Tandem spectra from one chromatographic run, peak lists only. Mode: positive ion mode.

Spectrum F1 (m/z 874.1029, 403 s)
874.102 : 999
872.594 : 289
871.626 : 77
871.125 : 57
872.124 : 53
186.122 : 34
117.086 : 31
505.334 : 24
679.450 : 24
870.127 : 18
157.099 : 16
563.387 : 16
244.164 : 16
360.259 : 16
621.419 : 14
870.660 : 14
311.212 : 14
331.228 : 13
737.497 : 13
447.313 : 13
175.128 : 12
273.185 : 12

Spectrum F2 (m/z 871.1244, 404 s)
871.129 : 999
302.206 : 383
621.422 : 304
447.294 : 270
389.254 : 268
505.339 : 264
186.124 : 228
563.388 : 201
273.186 : 195
679.460 : 183
737.504 : 183
99.076 : 163
360.751 : 159
117.086 : 157
506.336 : 141
215.144 : 137
735.497 : 129
867.643 : 121
561.359 : 105
853.584 : 101
360.249 : 97
487.325 : 95

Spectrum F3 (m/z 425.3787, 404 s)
425.382 : 999
217.193 : 354
205.198 : 249
407.372 : 211
245.225 : 201
311.270 : 198
149.132 : 186
207.171 : 179
109.098 : 173
180.988 : 168
329.285 : 164
423.361 : 152
123.112 : 133
189.165 : 124
137.129 : 121
95.079 : 120
191.177 : 108
311.135 : 106
259.242 : 105
219.210 : 99
205.161 : 86
269.224 : 86

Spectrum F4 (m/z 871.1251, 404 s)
871.124 : 999
186.123 : 238
447.296 : 237
679.456 : 208
737.504 : 207
563.376 : 199
101.092 : 172
795.545 : 172
621.417 : 162
244.165 : 161
175.131 : 160
331.227 : 139
233.170 : 130
117.090 : 120
869.148 : 99
867.603 : 98
680.466 : 97
273.184 : 95
445.274 : 91
853.596 : 91
206.137 : 83
291.219 : 82

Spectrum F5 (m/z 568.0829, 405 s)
411.367 : 999
117.088 : 783
175.131 : 754
108.082 : 742
233.174 : 397
137.103 : 390
195.143 : 250
412.368 : 232
367.270 : 188
115.071 : 181
291.226 : 168
87.039 : 156
166.123 : 142
118.093 : 120
99.072 : 109
426.322 : 102
176.135 : 97
309.234 : 92
565.575 : 91
566.574 : 91
239.241 : 82
323.148 : 82

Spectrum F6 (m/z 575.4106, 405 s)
412.362 : 999
175.131 : 489
137.104 : 468
413.368 : 415
108.081 : 373
117.088 : 349
575.407 : 328
411.359 : 319
186.120 : 317
233.174 : 247
166.125 : 240
563.374 : 238
215.152 : 219
505.336 : 191
337.107 : 184
195.806 : 170
176.788 : 165
195.145 : 165
115.073 : 161
389.246 : 154
573.450 : 147
253.852 : 142

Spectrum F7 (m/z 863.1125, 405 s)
244.165 : 999
186.122 : 966
302.208 : 863
117.088 : 807
273.187 : 750
215.145 : 653
331.228 : 648
175.132 : 596
233.175 : 584
447.296 : 576
621.418 : 454
679.459 : 414
157.120 : 391
795.547 : 377
505.338 : 375
859.582 : 358
389.261 : 328
563.373 : 326
101.093 : 320
737.500 : 311
859.080 : 310
99.076 : 279

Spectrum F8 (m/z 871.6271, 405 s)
871.627 : 999
621.418 : 304
273.186 : 285
389.248 : 277
563.382 : 264
679.465 : 256
117.090 : 221
795.546 : 185
99.076 : 180
796.542 : 176
737.501 : 175
505.342 : 159
186.121 : 152
331.213 : 147
447.288 : 132
869.617 : 127
869.652 : 123
854.574 : 121
853.587 : 116
863.619 : 109
264.182 : 101
157.102 : 94

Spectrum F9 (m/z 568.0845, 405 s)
411.364 : 999
108.083 : 901
117.088 : 711
137.105 : 658
175.132 : 456
233.174 : 305
166.125 : 231
412.366 : 214
87.038 : 202
99.076 : 175
176.140 : 172
367.270 : 148
115.071 : 145
224.169 : 110
565.449 : 89
309.230 : 83
282.279 : 80
565.564 : 78
157.120 : 75
101.092 : 69
135.099 : 68
234.174 : 65

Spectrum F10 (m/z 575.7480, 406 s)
108.082 : 999
573.448 : 698
412.366 : 628
137.104 : 531
505.337 : 405
215.150 : 390
117.088 : 374
175.131 : 339
185.112 : 280
413.367 : 264
99.075 : 242
389.256 : 232
166.125 : 226
195.146 : 217
233.175 : 217
234.834 : 214
133.078 : 207
186.122 : 204
176.791 : 201
261.145 : 195
157.121 : 185
81.024 : 176

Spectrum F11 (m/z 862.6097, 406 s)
244.166 : 999
273.187 : 689
186.123 : 681
215.144 : 674
302.207 : 612
175.131 : 592
117.088 : 462
233.174 : 450
331.227 : 425
447.292 : 376
505.337 : 365
360.251 : 342
737.504 : 330
157.119 : 307
859.083 : 297
563.378 : 295
679.461 : 277
858.580 : 271
101.092 : 260
157.101 : 254
389.264 : 246
302.708 : 240

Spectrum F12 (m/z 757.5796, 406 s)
757.580 : 999
496.332 : 32
754.599 : 28
755.566 : 27
411.360 : 24
160.137 : 19
227.199 : 19
247.834 : 18
144.080 : 17
118.091 : 15
755.500 : 15
409.772 : 14
738.591 : 14
325.318 : 13
754.548 : 13
95.047 : 13
690.471 : 13
753.647 : 12
195.140 : 12
753.581 : 12
254.159 : 11
584.482 : 11

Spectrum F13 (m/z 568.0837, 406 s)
117.088 : 999
175.130 : 695
108.083 : 617
87.040 : 350
411.363 : 315
233.172 : 266
115.073 : 261
137.104 : 237
157.121 : 224
412.364 : 178
234.178 : 135
166.124 : 122
367.270 : 116
99.077 : 115
425.320 : 97
176.140 : 92
204.152 : 87
118.091 : 75
541.385 : 72
221.139 : 70
271.232 : 70
231.154 : 68

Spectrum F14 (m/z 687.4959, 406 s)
173.152 : 999
685.439 : 519
243.175 : 483
214.156 : 422
185.130 : 392
272.198 : 349
231.195 : 329
174.151 : 268
117.087 : 255
311.221 : 248
81.027 : 215
233.173 : 191
685.550 : 164
115.110 : 158
157.121 : 151
227.201 : 148
249.205 : 148
251.184 : 148
429.276 : 148
301.214 : 131
291.221 : 127
244.120 : 124

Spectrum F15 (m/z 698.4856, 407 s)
698.489 : 999
696.009 : 76
115.112 : 73
243.173 : 63
173.151 : 40
696.515 : 35
214.151 : 28
233.173 : 24
371.244 : 22
695.510 : 22
150.101 : 20
486.361 : 20
695.568 : 20
185.130 : 19
517.351 : 19
415.274 : 19
173.888 : 17
301.231 : 17
428.393 : 17
441.320 : 17
143.086 : 16
223.170 : 15

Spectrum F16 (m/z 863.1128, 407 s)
273.186 : 999
244.166 : 851
186.122 : 774
302.208 : 760
175.133 : 669
117.088 : 618
215.144 : 590
233.175 : 546
331.227 : 543
679.459 : 539
505.338 : 527
621.418 : 485
563.380 : 417
157.101 : 411
795.541 : 402
389.253 : 392
737.502 : 383
447.298 : 363
99.076 : 317
360.251 : 292
101.092 : 287
302.708 : 265

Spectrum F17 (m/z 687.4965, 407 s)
173.152 : 999
214.154 : 989
231.194 : 918
185.132 : 765
685.439 : 407
227.198 : 372
243.174 : 348
115.108 : 321
174.156 : 254
272.196 : 247
175.131 : 227
487.328 : 160
81.026 : 158
685.518 : 123
101.092 : 121
676.478 : 111
505.336 : 109
301.221 : 104
348.298 : 104
108.087 : 101
445.308 : 101
255.019 : 99

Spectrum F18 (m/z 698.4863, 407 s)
698.488 : 999
115.109 : 74
696.015 : 54
214.155 : 45
243.171 : 31
696.508 : 31
323.251 : 29
173.152 : 28
688.002 : 22
185.132 : 18
695.542 : 18
541.416 : 18
189.152 : 16
231.196 : 15
233.168 : 14
366.136 : 14
695.603 : 14
146.934 : 13
266.850 : 13
207.024 : 12
276.047 : 12
611.912 : 12

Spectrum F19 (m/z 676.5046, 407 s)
365.137 : 999
117.087 : 329
337.107 : 327
115.108 : 246
366.140 : 219
175.132 : 173
173.153 : 157
233.175 : 110
291.215 : 73
115.071 : 68
101.091 : 63
176.136 : 61
204.155 : 58
174.139 : 42
99.076 : 42
145.122 : 39
174.158 : 39
673.545 : 38
77.055 : 34
338.113 : 33
477.364 : 32

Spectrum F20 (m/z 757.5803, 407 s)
757.580 : 999
755.563 : 19
755.645 : 16
753.592 : 14
99.078 : 14
754.598 : 14
121.066 : 13
380.239 : 13
229.213 : 12
446.236 : 12
185.115 : 11
284.275 : 11
249.151 : 11
235.160 : 10
157.120 : 10
215.130 : 10
225.129 : 10
193.164 : 9
269.133 : 9
336.238 : 9
497.848 : 9
607.345 : 9

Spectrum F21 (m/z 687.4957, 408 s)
173.153 : 999
214.155 : 612
243.174 : 543
185.134 : 440
115.108 : 369
81.026 : 345
117.087 : 336
227.202 : 270
175.129 : 261
272.198 : 222
231.195 : 199
429.284 : 170
685.440 : 151
289.238 : 149
101.092 : 129
233.174 : 121
272.698 : 114
685.551 : 110
301.219 : 98
685.497 : 98
215.158 : 97
359.765 : 78

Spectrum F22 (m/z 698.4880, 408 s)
698.487 : 999
696.010 : 74
696.508 : 62
173.154 : 53
323.256 : 23
301.219 : 22
115.109 : 21
81.024 : 20
243.180 : 20
101.091 : 19
695.502 : 18
231.192 : 18
675.439 : 16
337.104 : 15
185.128 : 15
475.296 : 15
679.053 : 14
204.161 : 13
214.160 : 13
397.212 : 13
695.549 : 13
417.317 : 13

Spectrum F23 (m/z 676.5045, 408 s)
365.136 : 999
337.105 : 505
117.087 : 465
175.132 : 367
115.107 : 273
173.152 : 205
366.138 : 136
233.176 : 132
99.075 : 63
307.261 : 63
291.224 : 61
174.145 : 59
115.073 : 52
349.257 : 47
176.135 : 46
209.147 : 46
673.502 : 45
581.423 : 40
292.232 : 36
235.172 : 33
166.123 : 32
338.115 : 32

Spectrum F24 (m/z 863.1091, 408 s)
117.087 : 999
186.123 : 977
244.166 : 891
273.186 : 842
215.145 : 747
505.339 : 747
447.293 : 690
331.227 : 592
737.504 : 577
563.378 : 557
679.458 : 545
175.132 : 540
233.177 : 517
389.256 : 509
621.418 : 484
302.207 : 454
157.103 : 440
853.583 : 412
795.538 : 390
159.138 : 369
115.072 : 353
101.091 : 349

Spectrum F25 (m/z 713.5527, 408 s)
713.555 : 999
173.155 : 30
711.558 : 23
710.607 : 22
563.456 : 22
115.109 : 20
710.555 : 19
202.981 : 18
431.274 : 18
283.265 : 18
214.160 : 17
337.099 : 16
231.199 : 15
279.151 : 15
668.366 : 15
117.086 : 12
365.126 : 12
425.281 : 12
185.133 : 12
497.283 : 12
243.180 : 12
539.432 : 12

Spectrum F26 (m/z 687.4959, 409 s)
173.152 : 999
214.155 : 880
115.108 : 688
243.180 : 500
185.133 : 451
117.086 : 344
227.201 : 330
231.193 : 286
272.197 : 270
81.026 : 262
175.132 : 253
233.174 : 239
685.440 : 229
174.155 : 166
289.241 : 110
685.559 : 106
255.155 : 94
301.719 : 93
387.280 : 87
290.242 : 83
675.468 : 82
272.699 : 81

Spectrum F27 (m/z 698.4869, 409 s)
698.487 : 999
696.007 : 129
696.504 : 46
243.177 : 42
115.108 : 37
173.153 : 31
117.089 : 20
695.572 : 19
695.445 : 17
81.027 : 17
301.219 : 16
214.157 : 16
662.440 : 14
321.299 : 13
411.366 : 13
167.103 : 13
193.159 : 12
185.127 : 12
139.109 : 11
424.386 : 11
379.148 : 11
433.302 : 11

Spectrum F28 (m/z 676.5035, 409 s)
365.136 : 999
337.104 : 393
175.131 : 373
117.088 : 357
115.109 : 276
173.152 : 211
233.176 : 192
366.143 : 137
174.155 : 79
338.106 : 57
118.092 : 52
291.226 : 51
203.166 : 44
77.056 : 37
349.254 : 36
365.081 : 33
87.038 : 31
465.342 : 31

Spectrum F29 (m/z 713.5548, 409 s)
713.554 : 999
173.151 : 29
710.606 : 20
711.532 : 18
227.201 : 17
283.267 : 17
710.504 : 17
513.377 : 16
115.109 : 16
323.260 : 16
214.155 : 15
365.134 : 13
711.620 : 11
134.067 : 11
102.096 : 10
390.251 : 10
231.190 : 10
319.107 : 10
372.266 : 10
707.467 : 10
243.180 : 9
552.292 : 9

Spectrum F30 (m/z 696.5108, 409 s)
696.516 : 999
173.155 : 694
227.200 : 630
214.161 : 385
115.112 : 310
693.554 : 310
243.175 : 299
694.631 : 283
694.575 : 256
193.160 : 251
233.183 : 251
243.215 : 240
175.126 : 235
323.258 : 219
364.186 : 208
165.113 : 187
687.459 : 187
687.973 : 187
693.460 : 182
149.130 : 176
373.201 : 176
621.425 : 176

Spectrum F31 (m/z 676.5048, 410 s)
365.137 : 999
117.089 : 746
337.106 : 523
233.175 : 341
115.107 : 333
175.131 : 319
173.151 : 285
366.137 : 142
349.261 : 78
291.214 : 67
232.185 : 56
115.070 : 52
116.111 : 51
339.106 : 47
99.076 : 41
133.082 : 41
338.109 : 41
637.396 : 41
234.177 : 40
247.190 : 38
231.192 : 37
465.354 : 37

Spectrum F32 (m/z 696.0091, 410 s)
696.011 : 999
228.201 : 788
173.153 : 777
693.564 : 587
693.604 : 518
272.699 : 370
693.510 : 354
115.110 : 328
117.089 : 322
243.174 : 264
133.091 : 233
298.750 : 201
690.629 : 201
289.242 : 190
228.111 : 185
272.203 : 185
421.347 : 185
448.301 : 185
661.499 : 185
81.030 : 169
380.303 : 169
227.196 : 164

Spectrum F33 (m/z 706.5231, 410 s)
365.137 : 999
227.201 : 303
366.139 : 110
115.106 : 87
175.137 : 86
117.086 : 56
366.179 : 42
703.534 : 40
704.507 : 37
412.363 : 36
145.124 : 35
367.139 : 33
174.155 : 32
297.103 : 31
228.218 : 31

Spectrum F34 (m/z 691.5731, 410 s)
227.201 : 999
173.150 : 599
214.155 : 386
185.135 : 262
272.200 : 262
115.109 : 249
272.699 : 217
301.716 : 179
231.196 : 162
228.207 : 151
243.174 : 126
81.026 : 122
117.090 : 113
429.282 : 92
301.216 : 90
485.349 : 87
311.208 : 74
487.320 : 74
509.363 : 72
233.174 : 68
244.172 : 68
330.237 : 66

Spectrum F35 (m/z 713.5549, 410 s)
713.555 : 999
365.133 : 25
173.152 : 18
711.538 : 18
115.106 : 16
272.204 : 15
231.189 : 13
710.597 : 13
543.897 : 12
233.177 : 12
710.555 : 12
267.273 : 11
255.166 : 11
711.594 : 10
305.177 : 9
423.366 : 9
316.246 : 9
149.085 : 9
369.754 : 9
552.559 : 9
187.105 : 8
215.021 : 8

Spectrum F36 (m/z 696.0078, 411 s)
693.566 : 999
227.198 : 852
696.012 : 705
214.154 : 617
272.196 : 500
137.105 : 447
243.176 : 306
173.155 : 259
89.058 : 247
323.261 : 247
693.490 : 235
677.590 : 229
693.647 : 223
428.302 : 200
688.653 : 200
175.132 : 188
233.172 : 188
443.848 : 188
195.020 : 182
212.119 : 182
228.206 : 182
115.109 : 176

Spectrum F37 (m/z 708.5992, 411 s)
365.138 : 999
227.199 : 646
708.599 : 481
366.139 : 163
705.463 : 86
117.088 : 73
647.549 : 72
115.107 : 61
228.214 : 56
233.176 : 52
173.145 : 49
437.308 : 44
367.148 : 41
167.126 : 35
366.208 : 35
407.235 : 35
535.301 : 35
247.165 : 34
407.272 : 34
684.175 : 34
188.153 : 32
389.273 : 32

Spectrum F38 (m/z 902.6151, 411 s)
902.624 : 999
900.630 : 199
900.140 : 140
177.115 : 102
563.365 : 91
900.703 : 90
233.171 : 88
117.086 : 85
899.633 : 76
503.318 : 68
853.580 : 68
899.994 : 66
899.682 : 65
157.120 : 62
894.791 : 60
175.128 : 59
368.243 : 57
621.401 : 57
206.163 : 56
262.192 : 54
318.164 : 54
115.073 : 51

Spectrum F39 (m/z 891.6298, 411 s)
888.100 : 999
302.209 : 634
117.087 : 555
887.595 : 487
355.071 : 463
175.132 : 405
272.178 : 405
273.188 : 386
215.144 : 384
371.102 : 381
243.155 : 349
563.382 : 330
331.234 : 328
476.329 : 316
677.452 : 302
244.163 : 281
679.457 : 262
429.093 : 248
505.346 : 248
853.593 : 236
888.585 : 234
115.072 : 225

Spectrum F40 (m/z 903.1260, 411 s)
903.126 : 999
901.615 : 615
899.633 : 170
900.162 : 128
900.645 : 123
901.133 : 123
853.574 : 73
899.952 : 62
99.078 : 56
900.292 : 54
697.484 : 53
900.961 : 52
244.161 : 51
208.183 : 49
289.085 : 48
854.583 : 48
901.069 : 48
206.142 : 44
447.308 : 44
157.098 : 43
243.164 : 43
413.382 : 43

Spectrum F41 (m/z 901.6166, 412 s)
901.615 : 999
899.130 : 244
899.644 : 221
898.629 : 166
115.069 : 108
215.145 : 106
418.791 : 87
621.415 : 85
175.132 : 75
854.574 : 73
282.194 : 68
365.130 : 68
523.382 : 68
157.105 : 66
307.258 : 66
214.131 : 65
507.386 : 63
233.169 : 61
735.506 : 61
874.747 : 61
201.132 : 59
214.085 : 59

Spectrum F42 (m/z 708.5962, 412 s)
365.138 : 999
227.198 : 490
366.146 : 200
228.206 : 136
115.109 : 106
115.073 : 104
706.481 : 74
706.946 : 65
705.501 : 59
238.157 : 51
173.148 : 41
367.142 : 41
108.087 : 40
166.125 : 39
706.997 : 39
174.157 : 38
509.369 : 38
267.878 : 35
395.341 : 35
471.774 : 33
475.295 : 33
647.486 : 33

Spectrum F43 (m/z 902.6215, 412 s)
902.621 : 999
900.148 : 90
900.641 : 75
899.636 : 59
186.121 : 49
899.135 : 37
901.109 : 37
503.318 : 34
389.251 : 32
563.369 : 30
244.171 : 29
505.334 : 29
737.499 : 27
291.224 : 25
117.086 : 24
215.148 : 24
215.122 : 23
898.632 : 23
677.449 : 21
621.420 : 21
87.037 : 20
680.454 : 19

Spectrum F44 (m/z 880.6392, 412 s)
175.131 : 999
233.175 : 635
117.088 : 566
115.072 : 364
291.217 : 352
157.119 : 261
367.278 : 235
101.091 : 228
166.126 : 228
204.150 : 204
87.039 : 190
108.082 : 190
99.076 : 165
195.146 : 161
217.101 : 155
425.301 : 146
320.230 : 140
347.238 : 118
137.103 : 115
262.194 : 113
349.258 : 110
878.619 : 110

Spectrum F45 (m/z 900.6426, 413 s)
900.644 : 999
795.551 : 473
117.089 : 387
157.121 : 381
561.353 : 328
273.191 : 306
897.573 : 301
291.215 : 295
796.514 : 231
735.485 : 226
899.090 : 220
505.327 : 215
737.492 : 215
364.168 : 193
898.097 : 193
797.001 : 188
617.391 : 183
854.574 : 177
879.488 : 172
389.243 : 166
418.257 : 166
622.426 : 166

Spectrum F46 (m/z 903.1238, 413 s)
903.121 : 999
901.617 : 286
900.137 : 177
900.635 : 89
901.146 : 65
899.635 : 45
117.088 : 32
899.131 : 29
900.213 : 25
679.458 : 23
186.121 : 21
563.376 : 20
853.599 : 18
892.123 : 18
621.426 : 17
389.271 : 16
157.121 : 16
447.287 : 16
901.423 : 16
795.555 : 15
100.078 : 14
255.153 : 13

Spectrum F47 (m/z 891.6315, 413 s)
117.088 : 999
888.599 : 973
888.095 : 927
621.414 : 826
887.586 : 805
215.144 : 781
175.132 : 678
244.165 : 661
505.337 : 537
273.188 : 534
115.074 : 460
563.376 : 449
679.460 : 438
264.182 : 430
331.232 : 430
186.123 : 412
101.093 : 401
272.187 : 356
889.114 : 356
233.176 : 343
445.279 : 335
291.213 : 330

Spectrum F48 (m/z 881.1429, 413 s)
175.131 : 999
233.175 : 908
117.087 : 610
291.217 : 419
157.117 : 392
166.127 : 366
115.071 : 328
137.102 : 243
99.078 : 211
217.109 : 203
204.152 : 198
407.302 : 190
195.143 : 186
349.258 : 181
101.088 : 166
108.082 : 156
367.262 : 151
262.196 : 145
229.141 : 136
234.179 : 136
320.240 : 135
483.361 : 131

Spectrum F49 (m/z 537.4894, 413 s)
537.490 : 999
282.282 : 248
263.240 : 178
283.282 : 143
233.223 : 125
262.255 : 116
83.081 : 114
535.426 : 103
119.084 : 99
165.126 : 94
426.800 : 88
518.497 : 83
109.096 : 81
218.110 : 81
281.290 : 77
275.045 : 72
397.794 : 72
444.807 : 72
519.497 : 72
535.388 : 66
299.307 : 64
209.119 : 61

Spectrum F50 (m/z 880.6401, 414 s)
233.175 : 999
175.132 : 964
117.087 : 585
262.194 : 555
291.216 : 369
115.072 : 331
137.103 : 262
166.125 : 237
541.395 : 219
99.077 : 216
108.083 : 198
349.257 : 193
204.154 : 189
217.104 : 183
425.305 : 183
101.092 : 173
157.123 : 167
291.719 : 154
483.352 : 135
200.123 : 129
159.133 : 126
320.242 : 115

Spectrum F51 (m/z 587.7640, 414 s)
117.089 : 999
175.133 : 734
558.013 : 711
108.082 : 658
586.040 : 547
233.173 : 493
115.070 : 458
166.127 : 449
99.075 : 408
87.040 : 307
291.219 : 291
195.151 : 272
157.122 : 205
109.092 : 168
539.236 : 142
135.109 : 120
159.133 : 117
263.942 : 117
559.086 : 111
517.977 : 104
585.438 : 104
79.064 : 98

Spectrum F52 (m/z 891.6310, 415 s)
273.186 : 999
888.094 : 961
186.121 : 798
887.597 : 754
175.134 : 736
117.088 : 688
244.166 : 649
302.207 : 612
215.146 : 593
888.595 : 590
447.293 : 522
233.175 : 498
389.251 : 416
621.418 : 413
737.504 : 395
679.461 : 385
563.375 : 380
331.229 : 360
115.070 : 343
505.333 : 323
99.077 : 290
157.102 : 287

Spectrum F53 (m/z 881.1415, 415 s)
233.174 : 999
175.131 : 918
117.087 : 793
291.217 : 640
349.262 : 559
99.077 : 522
166.125 : 461
108.083 : 419
157.120 : 416
115.073 : 391
262.195 : 370
137.104 : 314
204.153 : 277
367.270 : 233
234.176 : 222
101.091 : 198
541.394 : 187
599.438 : 184
425.310 : 181
215.158 : 133
271.197 : 130
231.162 : 121

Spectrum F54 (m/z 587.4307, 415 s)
108.083 : 999
117.088 : 954
175.131 : 939
233.172 : 451
137.104 : 427
204.152 : 276
166.127 : 266
115.073 : 254
584.610 : 248
558.015 : 230
87.040 : 179
292.218 : 160
101.093 : 148
135.098 : 136
217.117 : 136
173.124 : 130
195.159 : 130
99.085 : 124
81.067 : 121
175.100 : 121
251.817 : 121
262.195 : 121

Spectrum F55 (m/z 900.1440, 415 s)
900.142 : 999
621.419 : 360
679.467 : 318
563.380 : 279
853.575 : 242
99.075 : 221
795.541 : 201
215.142 : 187
737.506 : 178
360.250 : 168
505.339 : 168
244.167 : 159
274.191 : 159
157.122 : 157
186.123 : 138
898.193 : 138
389.252 : 131
561.358 : 131
680.461 : 118
564.382 : 108
891.628 : 106
233.180 : 104

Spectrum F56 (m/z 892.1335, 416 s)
244.166 : 999
186.123 : 998
117.088 : 809
302.207 : 759
233.176 : 706
215.145 : 673
737.504 : 664
273.188 : 641
331.229 : 635
175.130 : 624
101.092 : 544
99.076 : 523
621.419 : 512
505.338 : 510
888.098 : 481
563.381 : 469
447.293 : 447
679.463 : 414
888.604 : 396
389.254 : 391
795.540 : 380
157.119 : 369

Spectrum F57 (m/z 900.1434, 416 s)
900.145 : 999
244.167 : 342
175.132 : 332
679.461 : 311
621.415 : 263
273.187 : 260
186.125 : 236
505.335 : 222
233.177 : 210
117.087 : 203
302.208 : 203
447.292 : 203
737.505 : 203
291.221 : 195
206.140 : 183
215.149 : 167
853.584 : 167
264.183 : 163
101.091 : 159
622.423 : 153
87.040 : 147
854.581 : 138

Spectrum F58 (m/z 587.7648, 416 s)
117.087 : 999
108.083 : 873
175.130 : 638
137.105 : 529
586.053 : 373
115.073 : 282
157.121 : 267
558.016 : 262
204.152 : 218
99.075 : 213
233.172 : 210
367.268 : 208
195.148 : 185
173.114 : 178
101.092 : 161
425.323 : 161
411.363 : 141
584.627 : 134
87.038 : 119
309.218 : 109
231.152 : 104
159.007 : 99

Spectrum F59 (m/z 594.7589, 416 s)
108.082 : 999
166.126 : 751
137.105 : 712
175.132 : 678
117.087 : 597
195.145 : 520
215.148 : 436
186.123 : 397
99.075 : 332
157.121 : 326
81.027 : 315
505.333 : 304
233.172 : 231
563.364 : 220
448.296 : 217
115.072 : 191
224.169 : 191
389.259 : 180
264.181 : 172
195.812 : 163
310.315 : 158
293.200 : 149

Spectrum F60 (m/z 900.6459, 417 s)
900.647 : 999
679.457 : 408
621.418 : 307
737.495 : 237
157.121 : 229
505.330 : 213
898.658 : 199
215.142 : 190
506.340 : 161
795.544 : 160
563.369 : 142
233.164 : 133
447.297 : 133
853.587 : 126
186.121 : 123
564.385 : 115
622.422 : 109
244.166 : 107
273.188 : 107
897.657 : 106
418.291 : 103
389.255 : 93

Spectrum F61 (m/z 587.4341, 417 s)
117.087 : 999
108.083 : 820
175.130 : 654
137.105 : 646
233.177 : 395
115.073 : 165
204.155 : 161
99.076 : 149
173.112 : 147
558.021 : 144
97.062 : 126
291.215 : 110
87.037 : 108
166.126 : 105
425.311 : 80
411.366 : 77
101.094 : 75
115.118 : 71
234.175 : 71
465.373 : 66
176.138 : 65
118.091 : 63

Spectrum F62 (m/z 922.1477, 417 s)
117.087 : 999
273.187 : 643
175.133 : 560
331.229 : 560
186.123 : 488
360.249 : 471
215.143 : 379
505.340 : 379
853.583 : 379
101.091 : 368
244.167 : 356
233.175 : 333
331.730 : 327
418.294 : 324
679.458 : 321
447.292 : 301
418.791 : 267
157.119 : 253
622.426 : 244
371.240 : 241
389.773 : 233
680.462 : 233

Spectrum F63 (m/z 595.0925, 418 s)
108.083 : 999
175.132 : 597
117.087 : 572
137.106 : 446
447.291 : 441
195.148 : 359
157.121 : 304
81.025 : 287
195.797 : 260
99.074 : 246
310.310 : 233
233.178 : 224
166.126 : 222
331.211 : 205
244.163 : 203
186.124 : 197
273.192 : 194
215.163 : 167
177.122 : 161
564.380 : 159
218.122 : 142
87.038 : 126

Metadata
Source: Homo sapiens
MS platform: maXis
Clinical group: healthy
Material: skin
Data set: DrugMetabolism
